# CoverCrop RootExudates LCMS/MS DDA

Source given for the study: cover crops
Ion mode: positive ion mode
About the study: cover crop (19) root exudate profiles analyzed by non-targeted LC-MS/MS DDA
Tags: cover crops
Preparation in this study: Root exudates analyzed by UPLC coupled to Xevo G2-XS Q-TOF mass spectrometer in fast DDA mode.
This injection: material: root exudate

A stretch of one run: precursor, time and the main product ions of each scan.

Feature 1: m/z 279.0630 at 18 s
201.048:100 202.051:10 173.053:3 260.853:1

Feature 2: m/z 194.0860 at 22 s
107.049:100 135.046:21 135.039:15 134.992:10 136.044:7 79.056:5 108.053:5 108.060:4 59.071:4 82.943:4 111.985:3 161.085:3

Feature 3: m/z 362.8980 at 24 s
90.976:100 90.983:41 158.964:15 91.984:2 154.050:1

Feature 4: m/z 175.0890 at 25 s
70.066:100 138.951:72 68.052:14 72.992:9 116.975:9 71.065:8 158.069:6 107.056:5 147.095:5 60.057:5 79.061:5 130.060:5 117.069:5 98.025:4 116.961:4 118.938:4 61.054:4 72.079:4 120.943:4 132.052:4

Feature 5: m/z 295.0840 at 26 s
194.045:100 152.035:40 258.897:29 134.060:28 166.052:25 81.033:24 258.909:23 166.060:20 195.075:18 178.052:18 87.055:15 196.054:14 150.056:14 259.098:13 133.062:13 211.079:12 94.071:11 224.057:11 110.061:11 167.087:11 162.055:10 276.912:10

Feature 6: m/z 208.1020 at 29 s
84.959:100 107.053:60 149.066:41 149.057:19 107.045:17 105.072:11 163.033:9 105.066:9 124.090:9 150.060:8 131.048:8 120.965:7 126.978:7 120.952:6 103.050:5 143.902:5 108.053:4 131.087:4 150.065:4 149.095:4 150.078:4 103.057:4

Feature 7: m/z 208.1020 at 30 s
84.960:100 107.051:40 149.058:26 149.069:9 119.073:7 131.049:6 124.086:5 131.043:5 105.076:3 121.063:3 148.116:3 104.077:3 107.008:3 125.025:2 69.032:2 104.106:2 85.056:2 85.963:2 103.051:2 103.056:2 105.068:2 108.018:2

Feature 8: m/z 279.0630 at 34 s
201.047:100 202.050:10 173.058:3 173.047:2 129.075:1

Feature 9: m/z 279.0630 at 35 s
201.047:100 202.052:15 173.048:1 153.084:1 129.069:1

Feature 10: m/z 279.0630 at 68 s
201.047:100 202.051:10 173.051:5 183.044:2 171.034:1 197.907:1 198.918:1

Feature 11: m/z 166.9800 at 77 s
84.963:100 84.958:98 77.042:12 117.999:8 85.970:7 93.072:5 108.960:5 115.004:5 67.934:4 85.961:4 134.006:4 85.945:4

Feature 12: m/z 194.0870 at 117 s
135.042:100 107.049:71 135.049:35 107.057:20 108.969:9 96.937:6 105.028:5 136.050:5 121.025:5 118.061:4 50.020:4 77.035:4 94.900:4 135.902:4

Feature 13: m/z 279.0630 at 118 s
201.047:100 202.050:11 153.079:3 173.049:2 171.035:2 173.060:2 122.998:2 133.025:2 231.133:1

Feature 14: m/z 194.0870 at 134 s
135.045:100 107.053:61 136.047:20 77.040:18 107.047:13 148.110:12 135.999:9 79.051:8 162.899:8 107.967:7 168.157:7 108.054:5

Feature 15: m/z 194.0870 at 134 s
107.051:100 135.045:67 135.053:26 108.069:8 70.988:7 79.059:6 93.988:5 118.918:5 109.073:5 179.076:5 135.929:5

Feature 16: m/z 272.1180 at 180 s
230.145:100 146.959:34 172.939:18 231.123:18 190.952:15 167.037:14 116.911:13 118.930:12 141.940:10 148.087:8 119.932:7 156.863:7 190.943:7 172.092:7 118.921:6 128.946:6 169.060:6 100.968:5 111.040:5 125.976:5 230.125:5

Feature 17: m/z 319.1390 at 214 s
148.030:100 213.114:80 141.959:53 278.149:49 237.031:40 234.055:35 120.068:28 183.101:25 235.099:25 277.135:21 107.060:19 204.872:19 236.109:19 260.183:19 193.030:18 236.096:18 238.864:18 261.221:18 146.108:17 237.108:17

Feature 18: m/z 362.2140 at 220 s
282.893:100 129.017:64 298.050:64 260.837:58 321.193:58 238.971:55

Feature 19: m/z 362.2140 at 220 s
285.018:100 249.997:84 344.230:75 127.072:66 298.020:66 193.924:59 303.141:56

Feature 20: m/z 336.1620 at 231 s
107.060:100 124.092:93 230.141:93 213.119:73 230.180:53 233.073:49 254.135:49 235.843:36 221.902:35 226.893:35 237.014:35 237.110:32 142.950:27 255.132:27 256.133:27 256.142:27 122.040:26 147.090:26 163.069:26 172.084:26 177.060:26 209.049:26

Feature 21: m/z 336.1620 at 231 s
230.139:100 213.116:92 172.098:52 231.141:42 188.115:36 254.142:34 249.117:33 230.157:26 182.128:24 159.046:21 172.083:21 213.102:20 278.132:20 148.089:19 84.961:18 124.091:18 125.018:18 211.938:17 217.051:17 255.113:17 134.104:17 169.025:17

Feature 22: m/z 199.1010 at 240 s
116.976:100 117.934:35 72.942:30 55.935:23 96.964:20 72.987:17 72.048:12 96.959:10 116.925:9 122.953:8 122.947:8 89.941:7 89.937:5 182.132:5 123.013:5 71.049:5 82.982:5 96.949:5 124.894:5 168.056:5

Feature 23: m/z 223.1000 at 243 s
97.968:100 122.947:20 137.966:13 100.942:8 128.057:7 136.053:7 149.078:7 140.967:7 141.937:7 96.944:6 111.087:6 181.982:6 91.056:6 121.063:6 121.101:6 126.098:6 141.956:6 55.934:5 97.947:5 113.941:5 138.913:5

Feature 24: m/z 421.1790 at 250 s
317.137:100 376.138:97 405.164:86 322.953:75 140.071:72 304.349:72 125.023:61 200.990:58 242.977:58 272.943:58 319.897:58 291.927:56 339.142:50

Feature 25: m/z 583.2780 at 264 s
189.053:100 362.037:71 191.037:57 373.748:55 440.021:45 531.074:41 453.164:36 461.899:36 365.883:34 471.196:34 491.006:34 350.994:33 183.027:31 417.377:31

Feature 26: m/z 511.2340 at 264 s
264.115:100 325.124:64 410.720:64 322.973:61 329.057:61 246.984:55

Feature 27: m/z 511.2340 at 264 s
405.190:100 493.244:87 428.941:84 438.015:81 383.850:74 424.927:65 218.989:61 209.053:58 351.887:58

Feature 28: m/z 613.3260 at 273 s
479.878:100 224.886:24 488.093:24 537.289:18 482.774:17 267.156:16 359.762:16 372.000:16 391.408:16 325.107:15 365.954:15 451.971:15 303.919:14 565.021:14

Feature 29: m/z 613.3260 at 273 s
459.954:100 237.945:40 409.036:35 480.969:32 572.997:24 409.260:23 556.375:20

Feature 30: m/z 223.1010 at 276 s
97.970:100 97.945:29 99.938:13 137.966:12 137.958:11 56.941:10 113.944:9 122.941:9 123.041:9 114.954:9 138.907:8 140.960:7 70.958:7 96.935:7 92.967:6 100.936:6 150.966:6 113.939:6 124.895:6 165.020:6 183.036:6 99.933:5

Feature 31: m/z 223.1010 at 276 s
97.971:100 140.970:23 97.955:16 140.959:12 119.058:10 93.980:10 96.941:9 141.958:8 119.090:7 97.947:5 137.964:5 91.058:5 120.972:5 140.905:5 93.973:4 121.032:4 137.956:4 81.003:4 107.056:4 95.051:4 96.973:4 122.950:4

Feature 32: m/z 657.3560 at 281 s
396.894:100 552.522:89 525.789:64 531.211:56 129.067:49 371.101:49 530.894:49 497.458:47 576.023:47 235.059:44 436.351:44 353.852:42 328.912:40 387.309:40 527.761:40 541.083:40

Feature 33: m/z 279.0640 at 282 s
201.045:100 201.054:42 202.056:7 173.048:5 171.038:1 173.057:1 202.043:1 122.998:1

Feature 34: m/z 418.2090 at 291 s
224.958:100 254.917:70 100.091:62 279.174:54 209.117:53 400.985:50 336.233:49 167.090:43 116.083:41 250.050:40 140.066:34 235.094:32 300.931:29 376.237:27 288.840:25 400.233:25 214.920:23 336.899:23 130.041:22 236.907:21 239.094:21 212.134:20

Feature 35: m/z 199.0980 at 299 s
116.979:100 72.992:38 96.966:23 117.941:17 117.987:15 106.992:13 89.939:11 122.952:8 55.939:7 98.951:7 97.971:6 109.027:6 113.970:6 139.092:5 72.978:5 96.958:5 117.933:5 167.079:5 113.960:5 140.986:5 68.996:5 72.935:5

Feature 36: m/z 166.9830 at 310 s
84.960:100 84.967:15 132.089:11 84.028:9 77.042:7 85.945:4 84.937:3 99.048:3 105.073:3 91.057:3 112.958:3 67.939:2 137.030:2 67.932:2 61.002:2 122.076:2 127.052:2 165.067:2

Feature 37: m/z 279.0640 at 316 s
201.047:100 202.053:11 173.059:2 142.944:1

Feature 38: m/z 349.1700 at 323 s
268.103:100 331.183:89 240.976:56 291.157:51 305.176:51 278.076:44 132.988:39 206.973:39 331.200:35 141.087:33 152.111:33 204.974:30 249.066:30 129.057:28 112.992:27 224.957:27 196.025:25 222.851:25 233.120:25 332.185:25 205.142:24 314.134:24

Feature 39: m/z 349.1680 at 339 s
249.145:100 263.183:94 204.991:87 291.164:84 184.866:59 178.069:47 289.082:47 151.116:43 206.930:41 220.891:34 278.154:34 291.150:34 272.956:31 262.960:30 331.202:30 207.093:29 171.988:27 219.121:27 261.104:27 204.906:26 220.874:26

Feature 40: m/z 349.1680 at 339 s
331.193:100 291.159:61 150.076:48 291.150:34 235.099:32 319.211:29 220.043:28 143.088:22 293.129:22 278.135:20 174.875:18 224.069:18 235.129:18 259.123:18 193.969:17 309.078:17 93.072:15 165.090:15 262.955:15 275.093:15 168.013:14 205.954:14

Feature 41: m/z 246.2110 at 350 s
228.231:100 106.088:67 88.073:41 88.079:32 102.090:31 124.085:25 228.248:24 102.099:23 124.094:20 202.214:19 106.081:13 148.090:10 70.064:8 88.091:8 57.070:6 69.035:6 107.092:5 83.057:5 103.095:5 85.104:4 229.230:4 232.091:4

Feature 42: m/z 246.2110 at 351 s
88.076:100 228.233:70 106.087:56 70.065:34 102.096:20 124.086:19 102.090:14 202.214:12 229.236:9 200.209:5 185.214:5 203.226:4 103.091:4 203.217:4 97.107:3 165.074:3 57.068:3 174.026:3 103.103:2 125.088:2 140.145:2 150.053:2

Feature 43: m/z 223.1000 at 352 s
97.971:100 141.936:12 137.969:12 137.960:12 140.969:7 109.980:7 140.962:7 93.971:7 96.979:7 174.072:6 96.940:6 81.036:5 137.977:5 91.058:5 153.056:5 81.067:4 135.084:4 81.044:4 141.961:4 55.052:4 67.054:4 123.084:4

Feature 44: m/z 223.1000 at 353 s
97.970:100 137.966:31 97.944:15 96.942:12 100.933:9 141.959:9 93.070:9 97.949:8 95.083:8 56.966:7 193.177:6 91.054:5 93.977:5 96.929:5 119.084:4 101.949:4 82.036:4 145.066:4

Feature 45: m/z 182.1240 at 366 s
114.091:100 97.970:19 96.084:13 100.934:13 79.053:12 69.072:10 98.956:9 56.946:5 96.078:4 100.963:4 69.065:4 100.953:4 121.079:4 113.068:4 93.910:3 110.982:3 139.011:3 99.980:2 59.926:2 125.966:2 67.060:2 55.019:2

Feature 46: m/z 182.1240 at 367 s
114.091:100 97.970:42 77.038:16 79.053:14 100.965:10 65.045:10 96.081:10 86.098:7 100.959:7 100.955:7 56.941:7 95.089:6 79.059:6 115.090:5 98.977:5 56.945:4 99.957:3 99.935:3 100.934:3 139.992:3 115.098:3 96.088:3

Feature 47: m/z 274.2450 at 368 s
88.076:100 88.084:74 257.261:46 133.922:33 150.091:30 244.130:29 256.951:29 70.982:28 105.070:27 256.264:27 70.063:25 134.052:25 67.053:24 170.072:23 193.030:23 147.045:22 149.062:22 151.062:22 230.153:22

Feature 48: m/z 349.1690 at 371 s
221.103:100 222.885:90 291.158:81 249.047:59 221.074:55 204.974:52 223.092:52 100.111:47 235.106:45 309.185:43 349.169:42 183.005:41 222.872:40 285.150:40 247.089:38 338.999:38 236.045:36 305.193:36 317.167:36 159.116:34 195.036:33 209.046:33

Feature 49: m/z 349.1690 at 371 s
84.965:100 250.073:77 235.103:63 205.118:57 231.073:49 277.141:36 162.131:34 305.151:34 125.100:31 204.975:31 267.086:31 135.077:29 267.108:29 303.164:27 331.177:27 151.045:26 220.858:26 289.839:26 291.146:26 291.157:26

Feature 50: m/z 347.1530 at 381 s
265.116:100 109.102:85 252.884:85 151.010:71 329.166:69 217.081:66 331.848:62 189.129:57 277.089:57 168.867:52 225.868:52 249.182:45 277.049:41 176.114:40 233.078:40 283.074:36 177.054:34 225.150:34 199.045:33 221.136:31 275.111:31

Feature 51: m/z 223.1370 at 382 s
97.970:100 100.940:19 81.075:15 97.946:14 93.978:13 101.956:12 141.957:10 122.950:10 111.050:9 203.029:8 56.943:8 105.074:7 117.076:7 85.052:7 181.075:7 132.059:6 91.048:6 95.048:6 96.945:6 120.952:5 140.960:5 93.066:5

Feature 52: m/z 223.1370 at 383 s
97.970:100 137.966:25 96.943:19 97.942:12 93.072:10 114.953:8 140.963:8 147.028:7 83.054:7 93.984:6 95.044:6 218.939:6 79.054:5 81.023:5 199.012:5 110.034:5 95.085:5 123.045:4 155.085:4 138.911:4 56.940:4 93.972:4

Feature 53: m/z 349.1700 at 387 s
291.160:100 249.148:85 220.895:52 291.151:49 163.048:39 255.043:38 205.120:37 221.057:37 331.195:35 157.894:34 227.052:34 309.121:33 80.945:30 221.110:30 267.130:30 153.023:28 219.150:28 309.136:28 179.067:26 220.861:26 235.094:26 235.131:26

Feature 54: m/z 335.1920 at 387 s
317.202:100 159.080:60 218.896:52 82.984:47 151.013:42 230.885:40 157.907:37 234.833:37 190.016:35 213.884:35 81.034:34 62.978:32 318.201:32 167.028:31 225.098:31 308.226:31 140.999:29 235.063:29 253.060:29 277.116:29

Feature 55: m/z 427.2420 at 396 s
351.182:100 225.097:98 119.094:54 323.056:54 299.186:50 234.156:48 213.093:44 292.283:44 301.137:42 117.093:40 387.014:40 198.031:38 295.160:38 329.052:38 369.073:38

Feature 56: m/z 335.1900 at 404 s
253.109:100 253.099:37 277.170:36 317.205:35 295.109:32 212.833:26 161.112:23 167.039:22 277.187:22 175.151:20 197.074:20 79.052:19 172.877:19 149.056:18 153.079:18 249.166:18 254.116:18 123.038:17 125.019:17 168.954:17 240.098:16

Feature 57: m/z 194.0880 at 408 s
135.046:100 107.049:25 70.983:23 91.053:14 104.058:14 136.050:12 136.039:11 122.062:10 93.068:9 70.946:9 77.038:9 72.944:8 135.013:7 174.992:7 83.016:7 133.011:6 153.058:6 107.056:6 106.958:5 112.005:5 135.987:5 97.936:5

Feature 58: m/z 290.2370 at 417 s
242.246:100 242.258:39 88.077:27 243.248:13 272.262:11 273.267:10 118.086:9 245.204:5 118.091:5 124.096:5 149.025:3 57.074:3 231.123:3 56.051:3 187.060:3 189.905:3 232.140:3 84.962:2 167.044:2 208.917:2 275.716:2 244.968:2

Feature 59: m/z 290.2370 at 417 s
242.248:100 88.076:18 243.252:7 254.255:5 243.263:5 89.082:5 231.070:4 212.880:4 243.244:3 132.976:3 204.099:2 140.065:2 83.083:2 129.024:2 275.148:2 161.123:2 214.916:2 227.118:2 202.158:2 246.232:2 67.057:2 213.057:2

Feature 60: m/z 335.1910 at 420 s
253.116:100 260.913:90 317.220:77 125.100:49 291.247:46 220.102:44 235.109:43 274.217:39 201.046:38 213.055:38 293.142:38 254.117:36 171.082:33 277.187:33 176.145:31 166.003:30 190.977:30 208.064:30 235.168:30 287.192:30

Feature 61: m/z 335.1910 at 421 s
253.175:100 253.123:85 137.064:57 171.068:49 249.136:36 207.112:34 313.013:30 318.209:29 234.819:25 273.240:25 213.122:24 207.132:22 167.980:21 181.055:21 277.182:21 169.033:20 170.110:20 242.247:20 254.121:20 138.966:19 185.095:19 233.151:19

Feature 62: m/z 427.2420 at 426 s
213.065:100 250.152:81 251.178:62 283.017:62 353.237:57 139.914:55 271.002:55 287.844:47 174.104:40 310.096:40 211.069:38 240.843:38 334.179:38 346.803:38 197.082:36 409.208:34

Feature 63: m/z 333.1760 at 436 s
204.914:100 174.113:43 287.196:24 84.966:21 205.092:21 193.113:20 207.114:19 249.836:18 252.098:18 315.212:17 211.099:15 293.105:15
